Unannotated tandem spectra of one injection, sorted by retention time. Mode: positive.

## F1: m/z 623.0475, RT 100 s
strong (>30%): 540.0063 477.9887
medium (5-30%): 558.0151 393.9719 475.9937 541.0103 455.9881 415.9727 331.9551 413.9769 351.9617 353.9577
weak (<5%): 457.9908 289.9442

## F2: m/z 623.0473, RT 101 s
strong (>30%): 540.0063 477.9883 558.0180
medium (5-30%): 393.9693 455.9870 475.9924 415.9744 541.0101 413.9741 457.9821 331.9560 351.9590 333.9507
weak (<5%): 289.9458

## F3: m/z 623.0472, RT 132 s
strong (>30%): 540.0070 477.9901 558.0153
medium (5-30%): 475.9946 455.9884 393.9704 413.9774 541.0098 415.9718 331.9563 559.0256 351.9607 289.9425
weak (<5%): 478.9845

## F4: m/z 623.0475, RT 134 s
strong (>30%): 540.0067 477.9910 558.0172
medium (5-30%): 455.9892 475.9939 393.9714 413.9787 415.9729 541.0122 351.9599 331.9562 457.9874
weak (<5%): 559.0211 478.9899

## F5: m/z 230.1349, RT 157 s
strong (>30%): 95.0611 91.0544
medium (5-30%): 72.0807 70.0652 83.0613 68.0518 112.0861 96.0637 116.0693
weak (<5%): 114.9192 86.0968

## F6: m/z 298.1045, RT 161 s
strong (>30%): 136.0616
medium (5-30%): 137.0645 158.9295 130.9330 140.9206 84.0817 61.0118
weak (<5%): 119.0390 84.9588

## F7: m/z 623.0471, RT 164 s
strong (>30%): 540.0060 558.0170 477.9897
medium (5-30%): 475.9930 455.9865 393.9712 415.9729 413.9768 541.0058 331.9562 289.9449 351.9586 457.9826

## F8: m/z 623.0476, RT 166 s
strong (>30%): 540.0069 558.0158 477.9888
medium (5-30%): 475.9937 455.9866 393.9711 413.9784 541.0070 415.9716 331.9532 289.9429 478.9864 351.9626

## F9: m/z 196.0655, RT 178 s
strong (>30%): 108.0449 80.0499 136.0389
medium (5-30%): 81.0339 92.0490 74.9320
weak (<5%): 107.0509

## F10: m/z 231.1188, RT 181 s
strong (>30%): 143.0730 158.0964 168.0809
medium (5-30%): 130.0647 157.0897 156.0800 144.0791 167.0726 118.0651 154.0658 129.0683 115.0525 169.0826
weak (<5%): 84.9611

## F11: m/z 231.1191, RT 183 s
strong (>30%): 143.0738 158.0966 130.0652 168.0806 156.0811
medium (5-30%): 144.0778 154.0653 167.0748 146.0602 118.0652 157.0873 142.0674 159.0990 129.0708

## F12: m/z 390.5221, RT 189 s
strong (>30%): 216.0885 136.0755 84.9596 240.0898 185.0577 307.1168 217.1093 269.9040

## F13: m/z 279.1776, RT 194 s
strong (>30%): 120.0812 124.0863 108.0442 92.0514 110.9753
medium (5-30%): 204.0439 156.0112 186.0344 103.0547 213.1137 122.0733 128.9859 125.0941 93.0572

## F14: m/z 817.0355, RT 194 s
strong (>30%): 419.0066 421.0031
medium (5-30%): 423.0022 422.0054 420.0075 238.9846 622.0356 221.0193 417.9911 195.0966
weak (<5%): 317.9928

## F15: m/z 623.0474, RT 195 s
strong (>30%): 540.0075 477.9901 558.0146
medium (5-30%): 393.9691 475.9933 455.9870 415.9730 413.9762 541.0095 457.9843 331.9542 351.9619 289.9414

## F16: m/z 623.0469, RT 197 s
strong (>30%): 540.0057 477.9884 558.0153
medium (5-30%): 393.9734 455.9875 475.9935 413.9785 541.0096 415.9733 331.9536 457.9832 351.9586

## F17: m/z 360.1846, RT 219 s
strong (>30%): 357.6684 147.0490 199.1852 267.9098 338.9117 217.0851 302.9030

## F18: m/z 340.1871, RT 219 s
strong (>30%): 89.0614 202.8752 337.6749 262.9279 230.0694 293.9163

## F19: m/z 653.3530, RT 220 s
strong (>30%): 89.0608 177.1146 133.0848
medium (5-30%): 179.0502 293.0488 468.1578 622.0243

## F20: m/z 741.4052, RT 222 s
strong (>30%): 620.7473

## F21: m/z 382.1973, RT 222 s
strong (>30%): 379.1812 379.6836 111.0429 331.2251 329.1907
medium (5-30%): 227.1105

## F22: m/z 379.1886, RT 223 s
strong (>30%): 357.1694 277.0980
medium (5-30%): 267.9717 145.0171 102.0602

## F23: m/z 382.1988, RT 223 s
strong (>30%): 379.6843 282.0768 357.6769 210.9851

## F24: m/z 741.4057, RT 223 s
strong (>30%): 644.0106 579.6797

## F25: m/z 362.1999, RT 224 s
strong (>30%): 359.6888 360.1929 320.8961

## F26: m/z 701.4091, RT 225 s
strong (>30%): 644.0117 698.3793
medium (5-30%): 697.3658 622.0203 602.0220 244.0992

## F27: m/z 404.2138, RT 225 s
strong (>30%): 233.0707 183.0767 286.0427 162.9201 234.0821 291.8739 246.0669 379.1704 189.0382 261.1030 281.0347

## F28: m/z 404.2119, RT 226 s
strong (>30%): 401.6954 89.0598 402.2010 401.1894
medium (5-30%): 391.1960 379.6917 286.1049 149.0790

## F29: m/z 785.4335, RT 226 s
strong (>30%): 622.0298 178.1232 615.4393 165.1191 253.0766

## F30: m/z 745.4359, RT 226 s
strong (>30%): 129.0528 742.3915 743.4028 741.3862 644.0107 464.9607 396.8688 645.0048

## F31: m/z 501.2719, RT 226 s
strong (>30%): 498.2505 89.0597 498.7663
medium (5-30%): 415.1985 414.8860

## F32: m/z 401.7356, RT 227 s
strong (>30%): 379.1854 400.2140 220.9504 383.2680

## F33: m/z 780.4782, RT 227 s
strong (>30%): 157.0861
medium (5-30%): 485.0311 670.3841

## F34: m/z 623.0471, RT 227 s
strong (>30%): 540.0056 477.9899
medium (5-30%): 558.0146 393.9716 455.9876 475.9949 413.9774 541.0090 415.9723 331.9539 351.9565
weak (<5%): 289.9424 457.9797

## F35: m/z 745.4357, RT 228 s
strong (>30%): 742.3972 741.3901 743.3970 644.0066 181.0220 622.0272 624.0162 541.3213 664.0851

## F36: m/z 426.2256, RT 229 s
strong (>30%): 423.7086 423.2051
medium (5-30%): 133.0857 346.9637 331.1718 89.0595 392.1972 340.1601 388.1653

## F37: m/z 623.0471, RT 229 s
strong (>30%): 540.0062 477.9903 558.0146
medium (5-30%): 455.9893 393.9695 475.9926 541.0123 415.9750 413.9787 457.9808 351.9615 395.9663
weak (<5%): 478.9851

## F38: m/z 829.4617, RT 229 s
strong (>30%): 181.0264 611.0167 734.4049 560.9488 644.0010

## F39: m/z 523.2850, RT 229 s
strong (>30%): 521.2649 520.2604 520.7686
medium (5-30%): 229.1562 521.3668 221.1714 394.2156

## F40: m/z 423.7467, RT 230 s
strong (>30%): 401.1874 303.1036 112.0909

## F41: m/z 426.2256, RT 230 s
strong (>30%): 401.2029 341.2800 271.1269 423.6985 250.9480 90.9770

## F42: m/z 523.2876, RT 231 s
strong (>30%): 89.0589 133.0856 263.1390 283.1761 155.0693 520.2435 243.1246 272.1551 441.9757 450.9303 453.4549

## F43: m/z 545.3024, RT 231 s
strong (>30%): 542.2766 542.7794
medium (5-30%): 543.2846 133.0868 195.1207 520.2608 340.9890 354.0460 506.2183 189.1259 534.2860 331.1731 370.9826 120.0127

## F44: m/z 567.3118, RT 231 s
strong (>30%): 564.2921 565.2904 564.7849
medium (5-30%): 210.0875 89.0587 464.3681

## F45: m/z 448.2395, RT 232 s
strong (>30%): 445.7263 445.2188
medium (5-30%): 391.1923 89.0605 310.9809 347.1679 446.7260 429.8226 177.1129 446.2266 423.2089 233.0684 133.0820 222.9616

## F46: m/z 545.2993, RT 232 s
strong (>30%): 542.2778 542.7790
medium (5-30%): 543.2770 133.0863 543.7769 240.1641 420.9015 87.0435 217.2568 456.2083 265.1359

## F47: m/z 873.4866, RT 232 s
strong (>30%): 687.6800 810.7886 751.0059

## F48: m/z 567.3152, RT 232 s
strong (>30%): 564.2873 133.0870 564.7936 89.0608 565.2953
medium (5-30%): 177.1119 339.1701 243.1222 155.0701 434.8927 231.1710 175.0939 477.9349 126.0883

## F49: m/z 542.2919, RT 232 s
strong (>30%): 133.0849 199.0969 445.3028 87.0466 195.1216 520.2639 349.1855 305.1672 239.1506 287.1476

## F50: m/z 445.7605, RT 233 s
strong (>30%): 349.1922 321.2102 322.2092 424.2026 320.2018 222.9044 167.0937

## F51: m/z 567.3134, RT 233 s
strong (>30%): 564.2902 564.7917
medium (5-30%): 565.2919 133.0863 339.1639 89.0599 177.1116 349.1769 452.2644 305.1566 101.0694 73.0280
weak (<5%): 287.1509 528.3705

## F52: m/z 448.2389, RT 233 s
strong (>30%): 321.2119 386.9854 445.2835 320.1983
medium (5-30%): 301.1585 393.1873

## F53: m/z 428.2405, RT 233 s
strong (>30%): 426.2143 425.7206 426.7191 89.0577
medium (5-30%): 133.0844 90.9764 99.0474

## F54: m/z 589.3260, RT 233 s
strong (>30%): 586.3032 587.3068 133.0861
medium (5-30%): 89.0586 540.3122 95.0520 305.1588 393.2104 568.2776

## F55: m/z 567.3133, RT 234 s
strong (>30%): 564.2889 564.7947 133.0868
medium (5-30%): 89.0594 565.2905 339.1623 111.0444 287.1472 437.2384 217.1040 239.1487 175.0974 305.1617
weak (<5%): 261.1302

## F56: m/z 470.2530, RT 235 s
strong (>30%): 467.2287 467.7339
medium (5-30%): 468.2396 133.0883 356.1844 363.4334 450.2111 463.2189 467.1729 320.0915 352.9793

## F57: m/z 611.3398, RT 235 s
strong (>30%): 608.3190 608.8166
medium (5-30%): 609.3101 609.8149 133.0878 140.0683 524.0776 608.7120 496.2748 525.9786

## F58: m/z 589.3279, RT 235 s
strong (>30%): 586.3032 586.8036 587.3097 133.0862
medium (5-30%): 587.8132 89.0601 131.0705 393.2137 178.1217 459.2511 283.1828
weak (<5%): 549.2683 568.2992 408.1837

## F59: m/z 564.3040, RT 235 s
strong (>30%): 133.0859 89.0607 177.1109
medium (5-30%): 239.1465 371.2194 283.1763 243.1262 287.1474 131.0700 87.0470 468.8537 437.2445 58.9611 543.5184

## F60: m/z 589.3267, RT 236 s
strong (>30%): 586.3025 586.8070
medium (5-30%): 587.3095 89.0608 133.0880 177.1113 587.8015 349.1868 243.1199
weak (<5%): 261.1350

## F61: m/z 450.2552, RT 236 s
strong (>30%): 448.2259 448.7305 303.1733
medium (5-30%): 180.1047 447.2446 145.1319 177.1151 430.2171 378.9720

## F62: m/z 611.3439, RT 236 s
strong (>30%): 608.3191 133.0855 608.8186 177.1124 609.3279
medium (5-30%): 89.0602 243.1223 87.0432 261.1338 609.8152 283.1769 287.1500 600.3044 455.2046

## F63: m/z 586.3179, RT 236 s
strong (>30%): 133.0865 177.1116 371.2244 578.8175 437.2411 155.0669 556.2692 331.1728
medium (5-30%): 89.0610 433.1913 199.0965 481.2564 551.2311 195.1213

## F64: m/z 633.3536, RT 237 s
strong (>30%): 630.3323 630.8349
medium (5-30%): 631.3346 133.0859 177.1120 89.0627 393.2085 327.2192

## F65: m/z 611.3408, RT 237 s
strong (>30%): 608.3145 608.8181 609.3196
medium (5-30%): 133.0868 177.1131 89.0595 609.8152 303.0857 261.1323 331.1741
weak (<5%): 393.2111 195.1239

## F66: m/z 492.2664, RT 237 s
strong (>30%): 489.2445 455.1910 489.7505
medium (5-30%): 490.2511 467.7365 133.0896 354.9353

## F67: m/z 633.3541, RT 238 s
strong (>30%): 630.3311 630.8304 133.0863
medium (5-30%): 89.0594 153.0539 177.1150 622.3293 221.1399 327.2057 507.2767 195.1211 463.2618 481.2548 529.2130

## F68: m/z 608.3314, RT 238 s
strong (>30%): 133.0849 89.0589 177.1117 437.2372 217.1043 305.1547 155.0681 221.1392 525.2895
medium (5-30%): 261.1325 349.1852 131.0715 482.8011 482.2556

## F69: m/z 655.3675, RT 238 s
strong (>30%): 652.3427 652.8474 653.8515 653.3455
medium (5-30%): 644.3625 652.2417 89.0596 595.4563 261.1315 622.0344 349.1942 635.8213

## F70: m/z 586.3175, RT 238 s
strong (>30%): 133.0860 177.1129 89.0602
medium (5-30%): 155.0701 87.0441 243.1265 221.1351 111.0468 371.2260 327.2001 283.1802 131.0685 229.1496 419.2227

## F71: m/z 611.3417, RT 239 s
strong (>30%): 133.0861 608.3122 608.8155 177.1147 89.0599
medium (5-30%): 609.3185 175.1014 199.0975 239.1502 87.0451 195.1224 287.1507 201.1100 221.1377

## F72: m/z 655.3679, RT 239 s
strong (>30%): 652.8431 652.3405 133.0866 653.3444
medium (5-30%): 177.1125 89.0595 393.2070 653.8464 287.1463 481.2639 633.3257 305.1569 261.1302 634.3211

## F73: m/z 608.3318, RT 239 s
strong (>30%): 133.0864 89.0593 177.1119
medium (5-30%): 287.1476 331.1729 87.0451 134.0875 195.1214 239.1489 243.1200 283.1804 95.0490 261.1261 175.0940

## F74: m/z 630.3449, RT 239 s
strong (>30%): 133.0863 89.0602 177.1118
medium (5-30%): 173.0808 221.1340 622.3481 111.0434 217.1088 422.8438 243.1244 87.0445 221.1104 525.2908 331.1757

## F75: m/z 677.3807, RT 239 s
strong (>30%): 674.3564 674.8552 675.3569
medium (5-30%): 300.9270 630.2842 649.7919 459.2518 261.1369 575.7809 133.0867

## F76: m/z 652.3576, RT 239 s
strong (>30%): 652.3489 89.0586 133.0870
medium (5-30%): 221.1370 177.1102 375.2062 415.2604 644.3218

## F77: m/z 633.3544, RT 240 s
strong (>30%): 630.3292 630.8327 631.3317
medium (5-30%): 133.0866 177.1106 89.0600 631.8318 622.3514
weak (<5%): 393.2110 87.0444

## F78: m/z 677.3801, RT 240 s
strong (>30%): 674.3528 674.8576 675.3630 133.0863
medium (5-30%): 393.2105 177.1126 331.1761 525.2845 89.0631 437.2419 611.3230 155.0698 261.1308 305.1600

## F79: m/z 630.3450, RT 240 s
strong (>30%): 133.0877 89.0608 87.0440 305.1577
medium (5-30%): 481.2584 375.2018 177.1137 221.1413 221.1090 331.1752 349.1864 195.1243 294.1657 155.0673

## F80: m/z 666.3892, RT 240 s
strong (>30%): 633.3381 641.3175 633.8439 133.0866 634.3398 641.8227
medium (5-30%): 89.0592 622.0273 177.1129 393.2119 634.8391 642.3223 349.1856 663.3419

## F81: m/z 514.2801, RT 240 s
strong (>30%): 512.2629 404.7294 511.2571 511.7583 404.8897 86.0956 142.0429 224.9402 432.4340

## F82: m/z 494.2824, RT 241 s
strong (>30%): 492.7574 492.2528 288.9182 491.2668 144.0758 474.2489 89.0609
medium (5-30%): 492.2014 232.9285

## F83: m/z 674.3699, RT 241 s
strong (>30%): 133.0862 89.0615 437.2335 666.3475 195.1245
medium (5-30%): 331.1788 305.1559 666.8734 569.3228 622.0138 671.3326 664.3254 579.9421 239.1395

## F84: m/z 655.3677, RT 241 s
strong (>30%): 652.3419 652.8457
medium (5-30%): 653.3501 133.0856 89.0604 653.8480 177.1125 287.1494 437.2338
weak (<5%): 419.2265 644.8635 265.1611 305.1582 131.0710

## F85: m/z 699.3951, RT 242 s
strong (>30%): 696.3654 696.8675 697.3769 644.0059
medium (5-30%): 133.0877 89.0599 288.9253 622.0374 177.1155 697.8784 239.1482 621.3950 525.2951 261.1264

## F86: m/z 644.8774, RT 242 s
strong (>30%): 133.0858 393.2091 89.0593 437.2350 177.1141 481.2657 217.1078 305.1558 261.1287 349.1818 87.0443 525.2861 569.3157 287.1501

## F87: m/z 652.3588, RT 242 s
strong (>30%): 133.0862 89.0597 644.3621 177.1127 393.2097 349.1845
medium (5-30%): 331.1741 195.1223 261.1290 375.2079 437.2297 305.1594 644.8549 481.2655

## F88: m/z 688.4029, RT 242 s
strong (>30%): 655.3523 655.8500 663.3367 133.0861 663.8334 177.1125
medium (5-30%): 656.8508 437.2351 305.1569 656.3520 349.1834 393.2057 89.0603 375.2028

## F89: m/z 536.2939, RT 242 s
strong (>30%): 533.7727 371.1771 422.8725 446.8455 534.2673 533.2722 414.3519 489.5913 295.0291

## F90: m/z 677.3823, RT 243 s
strong (>30%): 674.3561 674.8594 675.3631
medium (5-30%): 133.0860 177.1116 89.0597 437.2358
weak (<5%): 675.8644 525.2807 287.1496

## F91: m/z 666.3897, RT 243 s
strong (>30%): 133.0859 89.0598 177.1126 305.1568
medium (5-30%): 525.2903 481.2607 261.1293 349.1866 437.2367 217.1065 243.1198 287.1460 569.3179 274.1458

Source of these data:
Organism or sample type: Homo sapiens
Acquired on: maXis
Preparation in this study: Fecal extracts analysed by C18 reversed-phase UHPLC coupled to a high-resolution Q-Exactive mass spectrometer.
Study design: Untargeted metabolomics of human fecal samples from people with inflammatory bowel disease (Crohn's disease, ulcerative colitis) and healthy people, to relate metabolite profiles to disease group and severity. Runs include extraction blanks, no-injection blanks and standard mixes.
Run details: clinical group: Crohn's disease; material: feces
Dataset: IBD Severity Part 2 Human Samples
Tags: Human, IBD, Fecal, Serum
